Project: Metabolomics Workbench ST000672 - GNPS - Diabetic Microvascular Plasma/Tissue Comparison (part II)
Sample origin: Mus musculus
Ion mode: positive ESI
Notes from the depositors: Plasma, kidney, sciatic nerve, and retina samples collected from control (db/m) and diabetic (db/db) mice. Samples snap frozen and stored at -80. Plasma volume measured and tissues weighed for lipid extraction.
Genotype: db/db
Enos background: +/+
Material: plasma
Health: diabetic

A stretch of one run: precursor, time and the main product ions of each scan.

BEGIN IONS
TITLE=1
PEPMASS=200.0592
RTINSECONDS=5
54.9858 8
56.9646 1
71.9494 3
96.9893 1
98.9712 100
116.9813 1
139.9942 21
158.9891 7
159.0260 12
END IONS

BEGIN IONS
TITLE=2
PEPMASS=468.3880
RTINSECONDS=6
88.1085 2
88.1199 1
89.0608 6
133.0853 9
177.1092 3
195.1289 1
283.1757 72
347.0079 1
381.2044 4
451.2516 7
451.3586 20
451.3950 2
468.3885 100
END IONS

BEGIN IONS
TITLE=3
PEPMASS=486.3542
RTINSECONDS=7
88.1141 35
217.9718 7
261.9482 4
296.9707 3
338.9598 3
363.9675 3
365.9412 3
366.0098 10
399.2464 3
425.9637 4
426.0496 6
426.0715 4
469.1916 6
486.3565 100
END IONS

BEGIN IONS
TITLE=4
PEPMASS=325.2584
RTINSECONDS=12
84.0784 8
88.1090 100
139.0054 9
180.1654 34
208.1607 58
223.1006 23
224.1056 16
224.1288 16
226.1757 7
238.1444 29
242.1775 19
264.9729 15
283.1712 18
308.2419 34
END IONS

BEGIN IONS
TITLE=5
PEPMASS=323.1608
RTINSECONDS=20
57.0729 16
85.0654 1
155.0427 1
164.0476 1
220.1083 1
221.0997 6
238.1198 1
239.1023 17
262.9852 1
263.1279 1
287.1713 1
305.0904 1
305.1695 3
323.1617 100
END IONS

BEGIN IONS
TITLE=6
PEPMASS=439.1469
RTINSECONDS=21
135.0033 57
149.0185 8
178.0750 9
207.0938 27
217.0814 8
235.0979 23
245.0785 8
274.9637 18
299.0114 73
357.0186 7
357.0444 27
357.1473 9
379.0832 11
439.1503 100
END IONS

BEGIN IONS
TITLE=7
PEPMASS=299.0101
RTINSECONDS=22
59.0634 2
135.0023 63
187.0355 2
211.0974 2
217.0119 12
217.0804 35
239.0009 7
243.0659 3
255.1334 100
282.1477 3
299.0108 46
END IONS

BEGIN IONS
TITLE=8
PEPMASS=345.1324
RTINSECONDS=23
104.9927 14
180.9762 3
181.0239 7
213.0553 2
262.9821 45
263.0250 3
263.0689 2
263.0914 2
263.1273 9
271.0944 7
285.0750 4
327.1413 2
328.0821 1
345.1333 100
END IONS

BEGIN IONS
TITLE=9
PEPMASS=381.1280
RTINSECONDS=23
135.0034 13
193.0850 2
209.0766 2
217.0134 2
217.0808 10
239.0006 4
251.1241 4
255.1333 20
283.0942 2
299.0071 20
299.1239 100
321.0006 2
321.0782 2
381.1300 53
END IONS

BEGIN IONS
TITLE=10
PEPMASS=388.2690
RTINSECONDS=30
88.1133 43
100.1144 6
102.1265 4
279.1829 5
311.2227 4
347.0921 6
353.1970 4
353.2245 4
353.2730 4
371.2101 9
371.2343 11
371.2530 4
371.3173 7
388.2674 100
END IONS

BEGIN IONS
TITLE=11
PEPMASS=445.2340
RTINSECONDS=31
59.0632 8
195.0136 4
265.0835 14
271.2098 6
283.0976 4
325.1076 25
325.1440 12
343.1110 5
343.1674 4
385.0321 4
385.1305 6
385.1589 4
385.2031 11
445.2368 100
END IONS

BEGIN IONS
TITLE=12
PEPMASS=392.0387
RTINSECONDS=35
88.1140 59
100.1173 15
271.9295 43
280.1652 19
308.1969 19
332.1786 20
357.2021 21
374.2325 100
375.2025 21
375.2421 25
375.2605 29
376.2525 53
376.2645 57
377.2681 29
END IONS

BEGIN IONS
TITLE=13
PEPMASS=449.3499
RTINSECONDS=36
59.0620 1
74.0986 9
88.1125 4
89.1155 1
237.1081 1
271.2157 1
297.1318 1
330.2239 1
376.2582 11
432.1812 1
432.2802 2
432.3007 2
449.3491 100
END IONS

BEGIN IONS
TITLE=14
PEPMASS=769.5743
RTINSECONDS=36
375.0670 1
376.2603 100
377.2641 98
393.2864 57
394.2903 57
752.5138 20
END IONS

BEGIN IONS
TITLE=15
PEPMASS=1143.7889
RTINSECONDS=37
376.2604 68
392.0403 1
393.2867 100
751.5117 30
768.5392 73
1143.7825 18
END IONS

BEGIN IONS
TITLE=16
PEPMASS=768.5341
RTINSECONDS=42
376.2620 100
392.2564 2
393.2861 52
751.5159 10
768.5397 24
END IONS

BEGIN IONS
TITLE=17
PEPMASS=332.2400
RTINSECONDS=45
95.0855 7
105.0355 12
135.1159 8
149.0596 100
191.1788 16
192.9804 14
210.9909 12
213.0030 7
297.2412 8
315.1187 13
315.1485 7
315.2189 10
315.2504 12
332.2446 26
END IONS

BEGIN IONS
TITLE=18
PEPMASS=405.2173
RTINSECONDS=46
59.0615 100
225.1102 25
247.1174 12
265.1471 10
303.1780 20
304.1662 18
313.1712 16
331.1758 50
332.1362 12
343.2093 14
345.2022 18
349.1889 81
388.1995 70
388.2433 15
END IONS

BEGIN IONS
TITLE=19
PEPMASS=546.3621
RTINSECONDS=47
88.1113 16
88.1252 3
99.0483 4
100.1174 1
102.1257 2
113.0591 4
182.1237 3
405.3016 4
486.1501 10
511.2709 2
511.2884 5
529.3389 2
546.3579 100
END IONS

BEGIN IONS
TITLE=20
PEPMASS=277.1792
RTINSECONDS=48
57.0751 7
98.9756 21
129.0691 5
137.0617 10
157.0184 19
158.9941 6
165.0573 18
175.0222 6
217.0346 4
221.1153 59
235.1275 7
235.1648 9
249.1283 5
277.1775 100
END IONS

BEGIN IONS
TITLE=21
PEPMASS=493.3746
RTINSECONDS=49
60.0824 1
101.1098 1
102.1282 23
350.1902 1
351.1259 1
374.2468 2
374.2676 1
392.2548 3
393.2686 2
394.2505 3
420.2418 1
433.1719 1
476.3143 1
493.3752 100
END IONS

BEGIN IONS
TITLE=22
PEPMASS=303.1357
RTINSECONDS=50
91.0596 1
105.0652 1
110.1031 4
123.1156 2
138.9714 5
139.0005 1
157.0874 1
197.1275 4
242.9837 3
243.0145 3
285.1864 1
286.1808 7
303.1335 100
END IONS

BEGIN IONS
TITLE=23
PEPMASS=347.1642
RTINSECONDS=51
98.9838 11
119.0847 9
211.9936 16
258.1385 12
273.1591 24
287.1382 30
291.1611 18
291.1790 16
301.1591 14
319.1671 21
329.1512 19
330.0036 29
330.2342 11
347.1606 100
END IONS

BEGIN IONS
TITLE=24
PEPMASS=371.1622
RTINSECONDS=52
59.0620 3
85.0326 1
88.1187 2
123.0827 4
129.0512 2
175.0167 3
237.1808 2
312.2222 3
313.1184 25
313.1644 4
315.1312 3
330.2162 3
354.2406 2
371.1602 100
END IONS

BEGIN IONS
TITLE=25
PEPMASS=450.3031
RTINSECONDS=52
59.0639 1
88.1147 9
97.0662 1
99.0452 1
100.1144 3
102.1288 23
114.0936 2
139.0954 1
229.1401 2
367.1929 2
433.2442 1
433.2633 2
450.3007 100
END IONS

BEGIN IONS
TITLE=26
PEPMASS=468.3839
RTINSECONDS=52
88.1110 7
88.1220 3
100.1161 11
102.1289 3
124.9973 5
132.1366 8
133.0862 14
184.0734 35
283.1748 49
408.1863 5
415.3132 7
451.2530 20
451.3561 18
468.3817 100
END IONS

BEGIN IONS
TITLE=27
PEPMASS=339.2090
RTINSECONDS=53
59.0620 35
98.9799 36
154.9294 5
158.9974 26
180.9736 7
219.0145 19
219.0254 14
219.0902 4
256.9637 23
279.1416 15
294.1789 13
321.1747 11
321.2557 11
339.2055 100
END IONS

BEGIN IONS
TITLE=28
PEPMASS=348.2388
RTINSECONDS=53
59.0535 6
98.9848 21
113.0654 10
176.9856 14
195.1338 11
201.1435 6
252.9875 37
254.9923 11
268.9710 7
313.2335 16
331.0065 43
331.1924 7
331.2181 16
348.2351 100
END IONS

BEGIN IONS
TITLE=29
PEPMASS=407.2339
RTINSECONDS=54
59.0636 42
100.1135 5
222.8836 5
264.1239 4
277.1701 4
317.1492 5
324.1588 6
324.1918 3
347.1710 5
347.2407 7
361.1779 3
389.2264 7
390.2687 19
407.2304 100
END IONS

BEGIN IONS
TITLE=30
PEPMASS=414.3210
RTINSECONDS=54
88.1137 100
100.1146 16
100.1210 7
102.1263 29
119.0820 11
361.3104 14
379.2370 8
379.2984 8
379.3218 35
396.2170 8
396.2419 10
397.2304 10
397.2766 16
397.2984 11
END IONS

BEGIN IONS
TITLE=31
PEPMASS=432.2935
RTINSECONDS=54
88.1143 66
89.1153 16
100.1164 15
102.1303 38
119.0824 18
123.0844 26
153.0929 16
163.0746 21
397.2473 49
397.3028 26
415.2265 20
415.2537 39
415.2869 54
432.2954 100
END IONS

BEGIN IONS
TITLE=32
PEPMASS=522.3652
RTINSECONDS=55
88.1111 5
88.1175 12
100.1093 22
102.1259 46
119.0943 8
381.2358 65
399.2570 22
435.2156 31
449.1437 16
461.1995 60
479.2123 100
479.2317 16
487.2591 41
520.6648 8
END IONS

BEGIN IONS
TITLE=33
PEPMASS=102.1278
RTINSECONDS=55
57.0729 1
58.0684 2
60.0475 27
60.0842 27
72.0811 1
74.0970 1
102.1295 100
END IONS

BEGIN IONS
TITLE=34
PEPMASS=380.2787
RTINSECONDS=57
88.1128 91
91.0595 8
100.1086 7
119.0848 20
195.1193 11
214.9526 7
215.9650 13
256.9637 6
279.0836 10
345.1844 17
363.1588 17
363.1959 21
363.3017 13
380.2737 100
END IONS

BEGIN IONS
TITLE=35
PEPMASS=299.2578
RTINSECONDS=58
69.0715 11
97.1041 7
130.9387 12
137.1421 7
165.1271 13
179.1872 9
187.0001 35
239.1330 26
243.0715 7
245.2268 10
263.2328 17
281.2481 100
282.1559 34
299.2566 57
END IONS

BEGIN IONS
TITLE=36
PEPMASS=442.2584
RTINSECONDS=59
83.0845 1
88.1130 10
100.1136 32
127.0714 2
163.0684 5
255.1693 3
275.9227 3
382.1866 2
382.2128 10
389.2662 6
407.3179 2
425.2634 2
425.3135 8
442.2578 100
END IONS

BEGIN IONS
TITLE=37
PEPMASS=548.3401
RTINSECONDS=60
88.1110 3
250.1864 5
307.1759 3
313.2464 10
337.2753 3
390.2471 3
391.2445 9
445.2471 6
489.2623 28
504.3123 3
513.3444 3
531.3452 4
531.3677 3
548.3364 100
END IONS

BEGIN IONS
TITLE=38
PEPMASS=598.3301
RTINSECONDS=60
88.0823 1
88.1132 13
184.0713 2
322.2355 1
341.1670 1
421.1563 1
477.1728 35
511.2155 8
511.2353 8
538.2217 12
598.3318 100
END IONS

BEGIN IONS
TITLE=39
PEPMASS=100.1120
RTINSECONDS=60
53.0386 1
53.0417 3
53.0500 1
54.8915 2
55.0576 100
58.0705 2
59.0751 2
65.0388 1
83.0875 69
100.1143 71
END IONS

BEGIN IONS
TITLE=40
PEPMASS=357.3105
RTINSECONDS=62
59.0623 100
88.1139 46
89.1222 38
95.0818 4
102.1283 7
191.0468 20
321.2053 13
338.9653 7
339.2863 13
340.2437 13
340.2967 27
END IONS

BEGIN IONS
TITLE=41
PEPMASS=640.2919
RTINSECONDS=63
104.1106 2
162.9442 1
296.0579 2
341.1776 14
461.1709 2
477.1683 7
521.1860 4
524.2371 12
524.2641 5
537.1197 2
580.2167 3
580.2722 31
580.3069 2
640.2942 100
END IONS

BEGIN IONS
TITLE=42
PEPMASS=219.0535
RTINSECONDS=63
54.9888 6
71.9573 6
98.9768 100
119.0873 2
158.9986 20
159.0337 32
203.1432 1
END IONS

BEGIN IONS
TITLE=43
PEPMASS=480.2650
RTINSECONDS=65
59.0633 3
88.1139 41
281.0455 11
393.1621 7
420.1809 7
463.3430 19
480.2683 100
END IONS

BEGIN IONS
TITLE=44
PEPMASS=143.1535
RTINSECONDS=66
59.0637 13
71.0659 1
84.0823 4
101.1093 10
102.0935 1
143.1549 100
END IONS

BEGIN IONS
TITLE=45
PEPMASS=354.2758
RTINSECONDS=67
88.0771 1
88.1136 100
100.1104 2
119.0876 4
135.0842 3
143.0869 5
253.1567 2
294.1279 1
319.1711 3
319.2643 3
337.1814 18
337.2563 1
337.2780 8
354.2774 53
END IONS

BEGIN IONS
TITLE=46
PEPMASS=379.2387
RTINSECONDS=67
59.0628 18
59.0719 10
100.1155 15
101.1196 12
196.9438 9
214.9535 100
214.9797 13
257.0027 16
258.9463 12
258.9669 38
319.1568 15
334.2073 13
344.2256 13
361.2238 24
END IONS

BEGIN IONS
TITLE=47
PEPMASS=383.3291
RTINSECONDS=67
59.0633 10
88.1152 3
130.9333 4
216.9668 3
285.1612 3
301.0793 4
301.1478 12
323.1485 4
323.2246 4
348.2148 4
365.3100 14
366.1765 5
366.3128 3
383.3285 100
END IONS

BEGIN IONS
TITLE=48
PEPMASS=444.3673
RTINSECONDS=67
88.1151 17
100.1107 6
121.0969 13
123.1282 12
165.0858 5
185.1152 8
271.1550 6
315.1804 12
315.1947 29
335.3384 9
347.3205 26
364.3422 9
384.2116 11
427.3021 100
END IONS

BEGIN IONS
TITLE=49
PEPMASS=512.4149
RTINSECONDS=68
89.0576 2
100.1094 4
104.1111 9
124.9970 8
133.0872 8
184.0738 34
219.1155 3
327.2028 42
340.2255 4
471.3145 7
494.3260 15
495.2280 30
495.3847 7
512.4153 100
END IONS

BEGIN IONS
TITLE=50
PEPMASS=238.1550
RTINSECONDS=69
59.0507 7
84.0796 12
88.1073 9
97.9978 9
152.9217 4
152.9305 8
154.1051 16
196.1366 9
196.1475 7
196.9142 9
220.0626 9
221.1496 5
238.1550 100
END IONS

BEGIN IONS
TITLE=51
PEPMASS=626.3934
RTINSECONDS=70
104.1061 2
184.0733 14
550.3304 6
568.3406 100
626.3932 11
END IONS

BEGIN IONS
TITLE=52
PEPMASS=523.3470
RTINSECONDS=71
86.0990 1
87.0989 1
104.1059 1
105.1100 1
126.9991 1
184.0735 15
185.0760 11
186.0783 12
187.0819 3
333.1898 1
467.2845 1
505.3371 6
521.6803 2
523.3464 100
END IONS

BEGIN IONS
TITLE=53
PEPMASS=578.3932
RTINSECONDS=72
104.1068 1
184.0730 26
502.3303 5
518.6815 1
520.3397 100
578.3902 17
END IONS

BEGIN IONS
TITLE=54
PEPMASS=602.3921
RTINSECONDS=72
104.1069 2
184.0734 18
526.3298 5
542.6151 1
544.3403 100
585.2070 1
602.3972 13
END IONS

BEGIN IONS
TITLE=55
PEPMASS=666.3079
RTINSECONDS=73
104.1074 2
184.0719 1
282.0354 1
367.1933 11
487.1919 2
503.1780 3
531.1368 2
547.2143 4
550.2619 10
563.2078 1
571.1473 1
606.2842 29
649.2125 1
666.3052 100
END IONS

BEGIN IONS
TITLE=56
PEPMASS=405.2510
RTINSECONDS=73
57.0739 6
85.0696 1
206.1281 1
207.1359 4
220.1136 2
237.1438 2
274.1636 3
291.1926 20
303.1808 61
318.1818 4
321.1964 5
332.2320 2
375.2516 71
405.2517 100
END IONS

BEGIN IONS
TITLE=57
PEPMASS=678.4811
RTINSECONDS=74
133.0860 3
177.1133 2
184.0712 2
247.2081 2
265.1620 1
291.2332 4
499.1978 1
515.1268 1
535.3187 2
558.2997 1
618.3085 10
633.2158 2
661.4570 16
678.4752 100
END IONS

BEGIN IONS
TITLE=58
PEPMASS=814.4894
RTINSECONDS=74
184.0703 32
483.2464 37
507.2553 66
520.3386 94
521.3510 37
542.3115 37
542.3302 100
543.3184 78
544.3174 22
544.3388 57
545.3413 25
566.3292 91
568.3300 26
568.3550 26
END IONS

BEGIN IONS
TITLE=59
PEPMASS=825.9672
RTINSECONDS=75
184.0720 11
483.2494 16
507.2536 20
509.2476 11
520.3436 26
531.2502 35
542.3239 100
544.3371 36
566.3193 59
568.3449 54
590.3223 65
591.3328 23
809.4689 12
825.9559 67
END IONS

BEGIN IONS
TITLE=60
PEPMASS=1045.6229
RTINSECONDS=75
184.0735 4
467.2771 1
502.3262 3
518.7009 2
520.3397 100
526.3459 4
544.3367 17
568.3389 7
1042.2778 1
1045.6368 94
END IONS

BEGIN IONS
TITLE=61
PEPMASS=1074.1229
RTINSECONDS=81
483.2450 15
520.3425 73
521.3378 21
542.3212 100
543.3212 33
544.3372 43
545.3337 13
566.3204 20
567.3340 14
811.4770 13
1061.6514 95
1062.6461 43
1062.6913 13
1063.6670 35
END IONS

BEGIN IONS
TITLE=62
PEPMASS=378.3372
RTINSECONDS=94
88.1136 77
100.1100 3
125.0945 2
129.0248 3
210.1308 3
256.9592 5
256.9732 3
257.9655 13
259.1544 3
279.0855 8
295.2136 6
343.1740 5
361.2260 2
378.3407 100
END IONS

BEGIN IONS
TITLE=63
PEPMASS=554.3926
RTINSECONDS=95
104.1085 3
184.0735 15
478.3286 8
496.3409 100
554.3934 12
END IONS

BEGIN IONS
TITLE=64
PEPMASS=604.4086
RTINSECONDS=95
104.1073 2
184.0723 11
261.2273 1
313.2209 3
314.2193 1
519.3265 2
528.3462 10
544.3376 2
545.2885 2
546.3552 100
587.4058 4
END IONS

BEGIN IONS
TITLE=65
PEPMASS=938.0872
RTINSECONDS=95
104.1058 6
459.2516 26
518.3247 100
519.3257 25
658.2899 6
773.9518 7
774.4762 8
845.3711 6
845.3978 5
889.4176 4
910.5694 5
926.5093 14
926.5433 5
938.0939 83
END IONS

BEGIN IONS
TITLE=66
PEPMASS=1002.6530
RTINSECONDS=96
104.1076 1
184.0739 2
459.2496 2
478.3293 1
496.3416 12
497.3317 1
510.3694 1
518.3235 5
754.9926 1
910.5360 1
991.6712 31
992.6783 5
999.4614 1
1002.6609 100
END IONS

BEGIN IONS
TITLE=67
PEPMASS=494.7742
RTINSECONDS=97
184.0712 100
192.9597 27
431.1919 41
478.3224 86
END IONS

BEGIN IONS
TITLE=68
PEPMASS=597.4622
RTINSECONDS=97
104.1075 4
184.0731 13
185.0752 1
313.2814 1
343.1902 1
456.3387 1
478.3300 6
496.3400 100
497.3409 8
498.3492 10
518.3218 2
535.2885 4
537.3007 1
597.4561 6
END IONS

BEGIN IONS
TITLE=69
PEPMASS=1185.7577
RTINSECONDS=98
104.1064 3
459.2516 6
496.3276 1
518.3175 43
519.3273 6
776.0067 1
970.5389 2
1010.6464 2
1013.6661 10
1014.6311 1
1024.1366 4
1029.6226 5
1039.6622 2
1185.7582 100
END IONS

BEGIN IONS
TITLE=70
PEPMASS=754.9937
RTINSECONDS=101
104.1074 7
184.0725 14
386.0692 3
459.2469 26
460.2569 2
478.3277 10
496.3411 94
497.3431 9
518.3237 100
519.3292 13
522.3530 14
528.3204 3
695.3661 3
754.9908 59
END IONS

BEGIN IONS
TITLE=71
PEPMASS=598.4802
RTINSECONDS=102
147.1160 35
159.1166 4
167.1436 15
184.0737 9
245.2283 8
255.2105 20
273.2217 98
291.2321 100
308.2586 24
479.3270 5
496.3399 13
497.3455 35
540.3629 12
598.4822 80
END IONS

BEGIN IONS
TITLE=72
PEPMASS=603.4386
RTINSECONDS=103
104.1091 1
312.2236 1
313.2130 100
420.2814 4
439.1901 1
459.2491 9
459.2800 1
461.2437 1
518.3223 21
544.2643 2
544.2905 2
545.3494 5
603.4370 87
END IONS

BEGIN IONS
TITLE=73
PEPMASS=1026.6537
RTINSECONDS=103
459.2428 4
485.2617 3
496.3508 3
518.3224 33
519.3243 5
522.3583 3
523.3599 4
544.3383 19
545.3439 4
966.5101 4
1013.6583 38
1014.6315 3
1014.6744 8
1026.6593 100
END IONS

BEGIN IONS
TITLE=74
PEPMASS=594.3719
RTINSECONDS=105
86.0975 1
104.1071 2
124.9978 1
162.9471 1
184.0730 28
419.1861 1
431.1892 2
475.2087 2
478.2603 3
534.2868 5
535.2792 7
594.3738 100
END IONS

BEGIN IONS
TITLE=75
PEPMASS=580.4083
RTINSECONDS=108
104.1075 3
184.0729 17
504.3452 7
522.3561 100
580.4063 11
END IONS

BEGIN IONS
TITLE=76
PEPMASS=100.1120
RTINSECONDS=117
53.0409 4
55.0577 100
83.0883 68
100.1147 69
END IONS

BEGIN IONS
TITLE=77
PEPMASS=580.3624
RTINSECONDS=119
104.1077 1
125.0005 1
184.0731 28
369.2099 1
439.2957 1
461.2427 1
504.3465 2
522.3553 30
580.3613 100
END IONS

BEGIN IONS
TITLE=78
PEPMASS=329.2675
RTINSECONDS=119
80.9814 8
98.9854 100
174.9928 41
176.9870 20
219.2109 17
237.2257 15
250.9971 18
253.0014 58
255.2363 16
311.2659 15
312.1653 12
312.2939 27
326.9666 9
329.2633 55
END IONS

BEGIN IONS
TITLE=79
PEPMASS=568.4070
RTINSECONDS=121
104.1083 2
184.0739 12
492.3459 7
510.3573 100
568.4092 12
END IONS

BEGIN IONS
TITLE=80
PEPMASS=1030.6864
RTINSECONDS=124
104.1075 2
473.2675 2
510.3627 5
532.3373 17
533.3322 6
534.3359 2
548.3018 3
676.4342 3
927.3976 3
970.6490 4
999.5290 2
999.5669 3
1019.6957 6
1030.6888 100
END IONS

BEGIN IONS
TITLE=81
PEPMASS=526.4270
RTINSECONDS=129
86.0973 3
104.1097 1
125.0004 4
184.0734 100
185.0770 39
186.0786 25
343.3160 1
466.1859 2
467.2797 2
508.3654 13
509.4110 1
524.6954 2
END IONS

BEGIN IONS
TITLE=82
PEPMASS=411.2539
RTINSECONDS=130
113.9512 1
166.0533 1
238.0795 1
293.1653 5
295.1937 5
308.1490 2
308.1622 3
310.1711 100
311.1845 2
351.1907 16
351.2076 10
370.2053 6
370.2284 6
393.1348 3
END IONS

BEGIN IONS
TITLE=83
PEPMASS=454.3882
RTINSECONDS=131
83.0864 2
100.1128 17
295.1950 18
319.1960 32
320.1974 100
353.2323 3
391.3572 3
393.2278 6
394.2364 33
413.2698 24
419.3482 4
437.3049 2
437.3658 5
454.3880 26
END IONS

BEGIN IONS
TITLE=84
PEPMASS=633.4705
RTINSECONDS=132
279.2206 2
303.2167 9
371.2680 6
377.2008 4
377.2437 2
546.3586 1
548.3635 3
573.2869 1
573.4171 100
575.3940 1
591.4280 3
615.4828 2
END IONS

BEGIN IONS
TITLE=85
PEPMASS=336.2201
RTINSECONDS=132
139.0433 1
198.1450 2
295.1948 100
336.2232 10
END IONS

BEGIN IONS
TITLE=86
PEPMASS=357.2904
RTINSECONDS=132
59.0619 5
81.0714 5
82.0753 5
227.1190 5
245.2216 11
247.2332 16
265.2398 16
296.1913 6
297.2000 100
316.1773 5
316.2325 5
322.2888 6
339.2199 5
339.2820 35
END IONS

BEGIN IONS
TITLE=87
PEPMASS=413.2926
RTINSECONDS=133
59.0622 20
189.0129 2
209.0779 1
295.1948 100
301.1364 7
301.1505 3
311.1735 2
312.1798 5
313.1965 3
353.2360 22
355.2099 7
355.2492 2
371.2445 2
378.3364 2
END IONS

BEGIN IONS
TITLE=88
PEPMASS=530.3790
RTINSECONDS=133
86.0974 1
104.1072 1
131.0091 1
274.2763 2
291.2861 1
341.3056 13
347.3142 5
427.2657 1
471.3033 35
530.3788 100
END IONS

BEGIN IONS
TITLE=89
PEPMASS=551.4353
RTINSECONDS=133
294.2568 1
295.1948 100
313.2002 4
477.1898 2
506.3372 1
506.3660 1
551.4357 69
END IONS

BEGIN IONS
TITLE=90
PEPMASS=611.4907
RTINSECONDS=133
184.0719 5
281.1760 1
295.1942 100
313.2063 4
355.2132 4
355.2395 1
506.3691 2
524.3721 20
551.4341 79
569.4478 2
END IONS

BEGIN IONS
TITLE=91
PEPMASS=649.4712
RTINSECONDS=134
318.1875 1
319.1951 69
337.2076 1
363.2299 1
375.2176 1
393.1358 1
393.2314 21
589.3929 2
649.4728 100
END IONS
